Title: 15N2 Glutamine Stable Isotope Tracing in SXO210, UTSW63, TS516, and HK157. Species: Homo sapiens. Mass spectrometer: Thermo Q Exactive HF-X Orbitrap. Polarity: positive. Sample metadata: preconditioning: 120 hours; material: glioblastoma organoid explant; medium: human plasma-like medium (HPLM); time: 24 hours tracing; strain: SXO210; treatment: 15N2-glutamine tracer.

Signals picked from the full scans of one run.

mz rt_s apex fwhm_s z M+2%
514.535 117 5.5e5 16 - -
89.060 117 5.4e5 11 - -
458.471 117 5.2e5 12 - -
548.371 117 4.4e5 10 - -
250.051 117 3.1e5 14 - -
658.555 118 1.1e6 19 - -
173.078 118 1.1e6 11 - -
528.667 118 7.0e5 18 - -
130.086 118 5.4e5 10 - -
189.052 118 3.6e5 8 - -
504.343 118 3.5e5 9 - -
100.085 118 3.3e5 17 - -
339.253 118 2.3e5 7 - -
166.097 119 1.4e6 37 - -
635.558 119 1.1e6 19 - -
636.570 119 5.1e5 15 - -
234.206 119 4.5e5 9 - -
331.204 119 4.3e5 10 - -
530.323 119 2.7e5 8 - -
386.326 120 1.3e6 19 - -
216.123 120 1.1e6 12 - -
268.263 120 9.4e5 18 - -
384.310 120 6.4e5 11 - -
481.348 120 6.2e5 18 - -
403.351 120 5.4e5 14 - -
372.329 120 5.2e5 18 - -
400.195 120 4.7e5 14 - -
400.362 120 4.6e5 11 - -
301.293 120 4.6e5 14 - -
511.358 120 4.4e5 16 - -
550.628 120 3.4e5 11 - -
77.844 120 2.7e5 23 - -
400.306 120 2.1e5 12 - -
506.360 121 1.4e6 18 - -
612.570 121 1.4e6 20 - -
584.539 121 9.5e5 16 - -
792.999 121 7.4e5 34 - -
630.524 121 7.1e5 12 - -
494.383 121 5.5e5 15 - -
786.493 121 4.8e5 10 - -
440.357 121 4.5e5 22 - -
74.060 121 2.5e5 18 - -
420.310 123 7.3e5 17 - -
149.074 123 4.9e5 19 - -
587.558 123 4.7e5 14 - -
461.285 123 4.3e5 23 - -
298.274 123 2.4e5 7 - -
371.326 124 1.3e6 17 - -
496.359 124 6.1e5 11 - -
610.555 124 5.3e5 16 - -
388.227 124 2.2e5 8 - -
510.355 125 1.6e6 15 - -
606.523 125 1.1e6 15 1 -
309.126 125 8.7e5 11 - -
613.574 125 6.2e5 17 - -
659.559 125 5.9e5 18 - -
462.211 125 5.9e5 10 - -
526.292 125 5.8e5 17 - -
445.185 125 5.2e5 15 - -
490.352 125 4.8e5 15 - -
496.399 125 4.7e5 18 - -
614.586 125 4.4e5 16 - -
662.586 125 2.8e5 15 - -
301.284 125 2.8e5 16 - -
100.076 126 1.1e6 12 - -
492.367 126 1.1e6 18 1 -
526.377 126 9.8e5 18 - -
478.328 126 7.9e5 15 - -
812.618 126 6.6e5 8 - -
358.295 126 5.5e5 10 - -
991.672 126 5.4e5 11 1 -
285.289 126 4.4e5 10 - -
279.137 126 4.3e5 12 - -
261.126 126 4.2e5 11 - -
558.524 126 4.2e5 14 - -
508.339 126 4.2e5 11 - -
387.329 126 4.1e5 17 - -
496.545 126 3.9e5 9 - -
560.311 126 3.4e5 20 - -
496.133 126 3.3e5 10 - -
227.175 126 3.3e5 9 - -
231.143 126 3.2e5 12 - -
361.273 127 6.6e5 12 - -
707.427 127 4.8e5 14 - -
99.055 127 4.5e5 27 - -
274.164 127 4.3e5 10 - -
218.211 127 3.7e5 15 - -
585.542 127 3.2e5 15 - -
271.177 127 2.4e5 7 - -
316.196 127 2.4e5 9 - -
377.228 127 1.9e5 8 - -
518.321 128 1.6e6 17 1 -
586.555 128 8.8e5 15 - -
356.279 128 7.9e5 14 - -
504.307 128 3.5e5 8 - -
572.452 128 2.6e5 8 - -
272.185 129 6.7e5 14 - -
341.304 129 5.2e5 7 - -
104.107 129 4.6e5 24 - -
192.123 129 4.6e5 7 - -
